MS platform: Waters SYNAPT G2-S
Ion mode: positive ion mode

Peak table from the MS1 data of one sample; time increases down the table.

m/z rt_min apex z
143.975 13.29 5.8e2 -
884.703 13.33 1.6e3 1
139.091 13.33 9.0e2 -
236.165 13.33 6.8e2 -
519.348 13.33 6.6e2 -
441.305 13.36 2.8e3 -
663.476 13.36 1.5e3 -
612.524 13.36 9.4e2 -
166.091 13.36 5.9e2 -
123.060 13.36 5.8e2 -
140.112 13.39 1.0e3 -
730.593 13.39 9.1e2 1
523.486 13.39 8.8e2 -
187.092 13.39 7.1e2 -
326.217 13.39 6.1e2 -
312.327 13.39 6.0e2 -
311.256 13.43 7.3e3 1
901.457 13.43 2.7e3 -
896.502 13.43 2.6e3 1
917.432 13.43 2.0e3 1
355.284 13.43 2.0e3 -
217.116 13.43 9.6e2 -
371.261 13.43 9.6e2 -
227.198 13.43 9.2e2 -
169.139 13.43 8.2e2 -
568.492 13.43 8.1e2 -
193.104 13.43 7.6e2 -
677.493 13.43 6.7e2 -
327.231 13.48 1.7e3 -
664.556 13.48 1.0e3 1
297.217 13.48 7.7e2 -
218.150 13.48 6.8e2 -
427.312 13.48 5.3e2 -
161.076 13.52 1.3e3 -
152.076 13.52 8.3e2 -
664.479 13.52 8.0e2 -
593.358 13.52 7.5e2 -
702.561 13.52 6.3e2 -
167.087 13.52 5.8e2 -
365.210 13.52 5.5e2 -
480.434 13.52 5.3e2 -
105.947 13.55 9.5e2 -
419.382 13.55 9.1e2 -
733.572 13.55 7.9e2 -
463.408 13.55 6.8e2 -
128.112 13.55 5.8e2 -
110.064 13.58 4.3e3 -
109.069 13.58 2.2e3 -
256.261 13.58 1.8e3 -
144.976 13.58 1.3e3 -
570.440 13.58 7.2e2 -
458.284 13.58 6.8e2 -
313.274 13.58 5.2e2 -
133.057 13.62 1.1e3 -
229.116 13.62 6.9e2 -
327.079 13.62 6.0e2 -
593.366 13.62 5.7e2 -
206.099 13.62 5.6e2 -
494.577 13.65 1.5e3 -
442.309 13.65 1.1e3 -
125.076 13.65 8.4e2 -
301.075 13.65 7.2e2 -
419.323 13.65 5.3e2 -
270.278 13.71 1.3e4 1
840.675 13.71 3.2e3 1
194.135 13.71 1.4e3 -
677.461 13.71 8.4e2 -
125.084 13.71 6.7e2 -
181.104 13.74 1.4e3 -
536.179 13.74 1.1e3 1
537.177 13.74 5.9e2 -
640.607 13.77 2.9e3 1
280.096 13.77 1.5e3 -
489.224 13.77 1.3e3 -
947.775 13.77 8.0e2 -
218.136 13.77 7.8e2 -
243.132 13.77 7.4e2 -
445.395 13.77 5.2e2 -
284.293 13.81 1.2e3 -
204.120 13.81 1.2e3 -
113.064 13.81 7.0e2 -
355.073 13.81 6.9e2 -
788.636 13.81 6.5e2 1
179.088 13.81 5.3e2 -
550.643 13.84 7.3e3 1
124.080 13.84 4.6e3 -
610.596 13.84 2.0e3 1
123.085 13.84 8.5e2 -
228.266 13.84 8.5e2 -
173.076 13.84 7.6e2 -
221.148 13.84 6.9e2 -
675.537 13.84 5.3e2 -
151.092 13.90 4.8e3 -
153.107 13.90 4.7e3 1
112.080 13.90 4.4e3 -
111.085 13.90 4.3e3 -
122.065 13.90 4.1e3 -
136.081 13.90 4.1e3 -
155.123 13.90 3.2e3 -
149.076 13.90 3.0e3 -
163.092 13.90 2.9e3 1
192.120 13.90 2.7e3 -
138.096 13.90 2.6e3 -
165.108 13.90 2.6e3 -
126.096 13.90 2.5e3 -
190.104 13.90 2.4e3 -
177.108 13.90 2.2e3 -
150.097 13.90 2.0e3 -
178.103 13.90 1.9e3 -
167.124 13.90 1.8e3 -
137.076 13.90 1.8e3 -
148.081 13.90 1.7e3 -
179.124 13.90 1.7e3 -
453.793 13.90 1.6e3 -
180.119 13.90 1.6e3 -
174.084 13.90 1.5e3 -
202.105 13.90 1.5e3 -
114.095 13.90 1.5e3 -
152.112 13.90 1.5e3 -
188.088 13.90 1.4e3 -
111.071 13.90 1.2e3 -
189.109 13.90 1.1e3 -
164.112 13.90 1.1e3 -
97.069 13.90 1.1e3 -
162.097 13.90 1.0e3 -
135.060 13.90 1.0e3 -
137.982 13.90 1.0e3 -
206.136 13.90 9.4e2 -
219.132 13.90 9.0e2 -
191.124 13.90 8.8e2 -
245.149 13.90 8.8e2 -
135.085 13.90 8.4e2 -
107.053 13.90 8.2e2 -
98.064 13.90 8.2e2 -
70.058 13.90 8.0e2 -
215.100 13.90 7.3e2 -
214.104 13.90 7.0e2 -
165.072 13.90 6.9e2 -
200.089 13.90 6.2e2 -
139.080 13.90 6.2e2 -
752.608 13.90 5.5e2 -
113.101 13.90 5.5e2 -
413.272 13.93 5.4e3 1
429.247 13.93 3.2e3 1
149.017 13.93 9.2e2 -
147.060 13.93 8.2e2 -
548.441 13.93 7.7e2 -
233.148 13.93 7.6e2 -
393.303 13.96 6.9e3 1
409.277 13.96 2.7e3 -
489.219 13.96 8.0e2 -
170.090 13.96 7.1e2 -
705.547 13.96 5.8e2 -
441.329 14.00 1.1e3 -
947.765 14.00 9.6e2 -
95.054 14.00 8.7e2 -
325.273 14.00 8.6e2 -
121.069 14.00 6.6e2 -
747.582 14.00 6.1e2 -
146.974 14.00 5.9e2 -
150.082 14.00 5.5e2 -
208.152 14.00 5.5e2 -
134.065 14.03 1.8e3 -
395.212 14.03 1.1e3 1
181.139 14.03 6.9e2 -
285.094 14.03 6.8e2 -
722.574 14.03 6.7e2 2
537.501 14.03 6.0e2 -
427.287 14.03 5.7e2 -
175.092 14.06 2.2e3 -
176.088 14.06 1.4e3 -
931.797 14.06 9.0e2 -
120.049 14.06 8.0e2 -
81.037 14.06 5.3e2 -
796.644 14.12 3.8e3 1
696.674 14.12 1.4e3 1
620.528 14.12 6.3e2 -
216.121 14.12 5.3e2 -
227.196 14.15 9.7e2 -
200.140 14.15 8.2e2 -
125.064 14.15 5.7e2 -
761.601 14.19 8.6e2 -
846.680 14.19 7.1e2 -
635.506 14.22 1.0e3 -
823.344 14.22 7.5e2 -
551.517 14.22 7.0e2 -
365.208 14.22 5.1e2 -
457.280 14.25 2.1e3 -
666.659 14.25 1.0e3 1
584.487 14.25 7.3e2 -
692.516 14.25 7.3e2 -
625.488 14.25 7.0e2 -
677.497 14.29 1.1e3 1
840.328 14.29 8.9e2 1
214.249 14.29 5.4e2 -
281.051 14.29 5.3e2 -
391.345 14.34 1.8e3 -
733.563 14.34 1.2e3 -
435.374 14.34 1.0e3 -
706.533 14.34 9.1e2 1
693.552 14.34 8.4e2 -
636.010 14.34 6.0e2 -
722.569 14.34 5.5e2 -
236.163 14.34 5.2e2 -
691.515 14.38 1.5e3 1
369.302 14.38 1.5e3 -
947.773 14.38 1.5e3 1
182.185 14.38 9.5e2 -
747.578 14.38 7.9e2 -
258.896 14.38 7.1e2 -
871.215 14.38 5.6e2 -
146.992 14.38 5.4e2 -
707.512 14.38 5.3e2 -
469.339 14.38 5.3e2 -
429.095 14.38 5.1e2 -
705.531 14.40 1.6e3 1
719.547 14.40 1.4e3 1
485.312 14.40 7.8e2 -
932.802 14.40 7.5e2 -
703.564 14.40 6.1e2 -
218.149 14.40 5.6e2 -
522.609 14.43 2.7e3 1
505.195 14.43 1.9e3 1
761.593 14.43 9.7e2 -
635.509 14.43 7.7e2 -
200.858 14.43 6.9e2 -
216.833 14.43 6.8e2 -
242.922 14.43 6.7e2 -
385.274 14.43 6.5e2 -
621.396 14.43 5.9e2 -
773.547 14.43 5.9e2 -
839.320 14.45 1.6e3 1
90.969 14.45 7.2e2 -
734.562 14.45 5.7e2 1
122.918 14.46 8.7e2 -
948.773 14.46 7.0e2 -
204.122 14.46 5.7e2 -
752.615 14.49 3.2e3 1
694.052 14.49 5.1e2 -
338.343 14.54 4.3e3 1
192.120 14.54 2.2e3 -
122.957 14.54 1.9e3 -
181.105 14.54 9.5e2 -
125.101 14.54 8.6e2 -
137.101 14.54 7.0e2 -
206.099 14.54 6.0e2 -
193.141 14.54 5.8e2 -
220.151 14.54 5.7e2 -
230.136 14.54 5.5e2 -
143.953 14.58 2.3e3 -
453.792 14.58 1.8e3 -
248.860 14.58 1.6e3 -
243.882 14.58 1.3e3 -
98.954 14.61 5.0e4 -
214.914 14.61 3.2e4 -
139.981 14.61 3.1e4 1
84.952 14.61 1.9e4 -
100.950 14.61 1.8e4 1
232.887 14.61 1.3e4 -
124.958 14.61 7.0e3 -
230.887 14.61 4.5e3 -
115.957 14.61 4.1e3 -
125.979 14.61 4.1e3 -
250.860 14.61 3.8e3 -
126.953 14.61 3.2e3 -
165.986 14.61 3.0e3 -
90.500 14.61 2.9e3 -
99.962 14.61 2.6e3 -
252.856 14.61 2.4e3 -
143.975 14.61 2.3e3 -
218.906 14.61 2.1e3 -
69.986 14.61 2.0e3 -
117.953 14.61 1.7e3 -
78.992 14.61 1.6e3 -
99.505 14.61 1.5e3 -
167.981 14.61 1.5e3 -
101.957 14.61 1.4e3 -
145.948 14.61 8.3e2 -
96.965 14.61 7.7e2 -
100.503 14.61 7.7e2 -
110.002 14.61 7.5e2 -
112.960 14.61 6.2e2 -
138.974 14.61 6.0e2 -
88.995 14.61 5.8e2 -
282.905 14.61 5.2e2 -
184.880 14.64 2.4e3 -
503.214 14.64 8.2e2 -
161.007 14.64 8.0e2 -
186.998 14.64 7.4e2 -
225.909 14.64 7.0e2 -
215.885 14.64 6.1e2 -
137.958 14.67 1.2e3 -
145.030 14.67 6.3e2 -
116.969 14.71 8.7e2 -
101.943 14.87 1.5e3 -
131.923 14.87 1.4e3 -
142.970 14.90 1.2e3 -
368.273 14.90 1.0e3 -
320.874 14.90 5.3e2 -
